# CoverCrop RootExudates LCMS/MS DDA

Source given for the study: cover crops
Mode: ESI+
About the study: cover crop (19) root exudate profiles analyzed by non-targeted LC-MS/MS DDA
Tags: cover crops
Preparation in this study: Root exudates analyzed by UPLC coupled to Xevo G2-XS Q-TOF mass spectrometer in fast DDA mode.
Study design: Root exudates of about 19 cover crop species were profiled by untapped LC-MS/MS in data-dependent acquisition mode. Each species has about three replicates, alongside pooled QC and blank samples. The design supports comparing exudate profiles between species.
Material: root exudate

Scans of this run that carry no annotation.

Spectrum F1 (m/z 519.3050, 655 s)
232.076  5.3, 233.084  4.2, 246.088  8.3, 260.112  6.6
325.036  8.9, 367.082  4.3, 395.118  15.2, 397.133  100.0
398.142  5.6, 415.142  6.5, 431.253  6.7, 438.157  76.9
438.173  29.8, 439.166  4.3

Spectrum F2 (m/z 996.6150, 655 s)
89.062  40.8, 105.071  32.2, 133.084  28.3, 133.092  37.8
207.071  23.7, 329.198  63.8, 563.328  21.0, 855.108  23.7
875.499  31.5, 875.540  28.3, 955.776  32.2, 979.576  100.0
980.571  28.3, 980.606  47.3

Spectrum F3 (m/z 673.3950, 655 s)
133.087  62.0, 161.080  50.6, 179.144  53.1, 187.116  50.6
340.017  51.9, 345.128  58.2, 375.211  54.4, 396.248  83.5
403.247  55.7, 496.222  55.7, 595.316  49.3, 629.262  83.5
631.316  70.9, 673.389  100.0

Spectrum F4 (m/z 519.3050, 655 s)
100.114  4.5, 246.090  4.8, 260.106  3.4, 325.038  6.2
339.068  5.8, 353.071  3.7, 355.081  5.1, 369.103  6.0
395.121  5.4, 397.136  100.0, 437.126  4.3, 438.162  75.1
438.180  23.5, 456.186  3.5

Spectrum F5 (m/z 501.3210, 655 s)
198.107  1.9, 277.182  2.3, 367.828  1.9, 379.161  100.0
385.189  4.7, 397.176  5.5, 397.195  3.6, 418.132  2.1
420.195  1.8, 420.266  1.9, 441.305  5.0, 443.138  2.0
443.334  4.3, 467.316  6.4

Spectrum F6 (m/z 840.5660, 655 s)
89.058  1.9, 118.065  3.2, 472.780  1.9, 637.284  1.6
638.160  2.2, 667.434  2.3, 671.186  2.9, 675.448  1.8
759.311  6.5, 759.343  5.8, 760.322  3.8, 765.933  1.8
798.169  3.2, 840.564  100.0

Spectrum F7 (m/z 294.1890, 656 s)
95.086  59.7, 105.072  67.3, 119.087  42.7, 120.081  40.2
123.082  32.9, 133.106  41.5, 171.110  43.9, 199.037  100.0
220.132  50.0, 222.109  37.8, 236.148  52.4, 237.256  31.7
251.166  91.4, 294.190  84.1

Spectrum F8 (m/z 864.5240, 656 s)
89.059  6.4, 133.085  23.0, 133.091  6.2, 175.122  7.9
221.141  7.3, 309.198  6.5, 329.182  8.0, 329.196  6.1
639.359  7.1, 744.443  8.5, 803.463  6.7, 820.641  9.4
847.501  25.7, 864.537  100.0

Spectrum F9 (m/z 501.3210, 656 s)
119.000  3.1, 169.103  5.7, 209.128  7.6, 346.282  3.1
360.175  3.8, 373.051  2.4, 379.160  100.0, 398.237  2.5
459.197  3.2, 462.207  2.7, 467.307  2.6, 467.324  3.3
483.446  3.3, 484.331  5.5

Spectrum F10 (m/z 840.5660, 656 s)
384.212  1.4, 398.205  1.7, 616.628  1.5, 675.955  1.4
714.758  2.0, 719.367  1.6, 759.327  14.1, 760.320  2.1
801.100  1.4, 801.376  3.8, 818.496  1.5, 822.571  3.1
835.403  1.5, 840.569  100.0

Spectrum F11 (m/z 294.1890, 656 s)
91.052  28.2, 95.049  22.3, 102.093  27.1, 105.073  65.4
106.070  21.5, 110.977  26.7, 119.086  54.3, 133.064  62.4
133.075  62.4, 159.999  24.5, 161.131  26.7, 165.038  38.6
207.048  22.3, 294.185  100.0

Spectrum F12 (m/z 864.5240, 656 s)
133.086  18.2, 177.111  9.5, 329.203  10.3, 373.216  9.9
385.193  13.5, 499.516  10.1, 505.306  13.1, 538.279  10.1
712.458  15.9, 743.423  21.5, 808.200  10.1, 823.417  11.2
847.519  35.7, 864.535  100.0

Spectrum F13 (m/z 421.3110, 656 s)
89.058  11.5, 91.059  11.5, 100.040  11.7, 105.073  16.2
133.086  19.5, 207.072  12.2, 242.286  18.4, 251.039  12.5
264.273  9.9, 324.284  81.8, 324.296  100.0, 357.359  14.9
385.300  11.7, 421.308  14.3

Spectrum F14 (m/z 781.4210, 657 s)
133.085  1.4, 194.120  1.5, 301.081  1.4, 371.232  1.6
371.264  2.3, 386.194  1.4, 489.080  1.8, 504.232  2.6
666.356  1.4, 724.461  1.6, 738.973  1.5, 741.351  4.2
746.401  1.6, 781.429  100.0

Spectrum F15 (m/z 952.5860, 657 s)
133.087  12.2, 265.159  5.3, 329.189  15.1, 417.241  6.5
503.325  5.5, 832.538  7.8, 865.511  5.4, 872.291  5.4
895.133  5.8, 918.569  6.1, 935.542  17.3, 935.572  6.3
936.562  11.6, 952.582  100.0

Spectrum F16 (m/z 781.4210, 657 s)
177.105  1.5, 210.107  1.8, 229.151  3.4, 292.192  1.7
298.295  2.5, 537.300  1.5, 572.287  2.3, 578.024  2.0
599.868  2.1, 660.845  1.5, 663.362  2.0, 664.350  1.8
771.607  1.8, 781.424  100.0

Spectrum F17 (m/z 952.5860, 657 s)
105.068  18.8, 133.093  8.7, 177.110  7.1, 221.142  7.6
327.174  5.1, 329.187  11.0, 477.273  5.6, 658.146  5.1
727.411  5.7, 831.497  13.5, 935.572  10.4, 936.525  5.1
936.583  5.3, 952.582  100.0

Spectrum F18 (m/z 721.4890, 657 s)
173.159  24.0, 258.957  36.1, 293.198  21.5, 307.122  26.6
386.178  29.7, 422.277  41.1, 563.268  28.5, 581.271  25.9
584.663  43.0, 631.350  27.2, 648.595  53.8, 663.319  45.5
663.341  100.0, 709.127  29.1

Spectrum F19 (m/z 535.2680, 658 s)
197.167  48.8, 261.226  46.3, 279.183  54.9, 337.171  52.4
349.147  43.9, 368.278  47.6, 383.304  45.1, 391.109  40.2
393.268  41.4, 398.243  41.4, 434.155  73.1, 494.268  39.6
494.329  100.0, 518.347  45.1

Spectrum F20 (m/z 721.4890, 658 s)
140.084  59.2, 163.119  55.6, 316.247  61.1, 347.724  61.1
459.791  68.5, 480.407  100.0, 481.207  55.6, 497.414  98.1
519.829  96.3, 549.304  87.0, 595.298  57.4, 664.332  72.2
667.432  55.6, 676.316  57.4

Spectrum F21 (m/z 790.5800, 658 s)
89.062  56.4, 131.069  28.7, 133.088  22.8, 177.111  58.5
207.069  18.4, 221.139  43.5, 309.189  61.5, 397.262  26.1
460.295  21.5, 503.280  19.5, 591.355  100.0, 592.352  93.8
707.475  24.1, 708.893  21.0

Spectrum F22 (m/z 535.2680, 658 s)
117.090  81.2, 205.053  100.0, 254.139  52.2, 255.237  47.8
264.128  47.8, 266.210  60.9, 394.321  47.8, 411.149  58.0
472.287  49.3, 494.214  52.2, 495.363  78.3, 509.779  53.6
517.383  55.1, 521.310  58.0

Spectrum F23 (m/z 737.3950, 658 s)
112.078  1.9, 433.692  2.7, 438.333  2.3, 495.510  2.3
560.370  3.2, 588.385  2.3, 600.326  1.9, 616.373  1.8
635.402  1.7, 638.383  2.3, 680.537  1.8, 694.368  2.0
733.754  2.0, 737.403  100.0

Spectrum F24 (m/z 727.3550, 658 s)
484.174  69.3, 492.778  54.7, 538.495  64.0, 542.194  53.3
556.307  49.3, 557.296  56.0, 586.441  100.0, 644.448  56.0
651.401  52.0, 665.412  100.0, 675.338  90.7, 680.451  50.7
684.416  54.3, 685.427  56.2

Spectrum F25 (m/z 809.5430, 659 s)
166.094  31.2, 185.086  38.5, 193.140  100.0, 499.307  28.1
526.442  28.1, 567.417  56.3, 617.188  68.8, 623.330  27.1
628.416  48.9, 640.898  61.5, 655.349  60.4, 697.086  28.1
730.492  27.1, 792.538  39.6

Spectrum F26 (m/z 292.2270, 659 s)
80.060  25.4, 83.086  33.7, 91.059  100.0, 107.090  49.2
113.121  35.3, 136.072  24.6, 165.129  31.2, 210.182  41.0
211.152  27.1, 222.945  26.3, 235.150  51.7, 250.159  65.7
251.055  36.9, 292.223  40.6

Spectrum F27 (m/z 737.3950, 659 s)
107.089  2.7, 218.003  2.2, 229.791  2.7, 291.166  5.8
325.259  4.4, 369.232  2.2, 493.335  2.3, 655.388  2.3
664.337  2.4, 699.175  3.8, 725.443  2.7, 727.848  3.4
728.507  3.3, 737.400  100.0

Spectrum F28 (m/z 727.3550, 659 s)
159.140  2.5, 160.984  6.9, 282.217  3.0, 554.315  5.5
556.833  5.9, 601.148  3.1, 604.905  2.9, 612.364  3.0
647.404  3.3, 681.427  4.1, 684.414  4.3, 694.949  5.0
718.595  4.3, 727.364  100.0

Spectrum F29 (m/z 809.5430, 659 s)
177.114  39.7, 186.125  100.0, 266.174  39.7, 317.708  58.9
375.212  45.2, 383.205  69.9, 469.242  46.6, 531.894  43.8
551.271  41.1, 601.276  58.9, 617.332  43.8, 624.477  52.1
714.493  54.8, 792.546  63.1

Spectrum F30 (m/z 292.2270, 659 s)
72.049  59.2, 114.952  50.0, 125.060  60.5, 125.101  56.6
201.048  53.8, 201.055  73.9, 222.134  55.3, 236.140  57.9
249.165  100.0, 250.967  59.2, 260.131  57.9, 263.150  60.5
263.165  52.6, 274.168  50.0
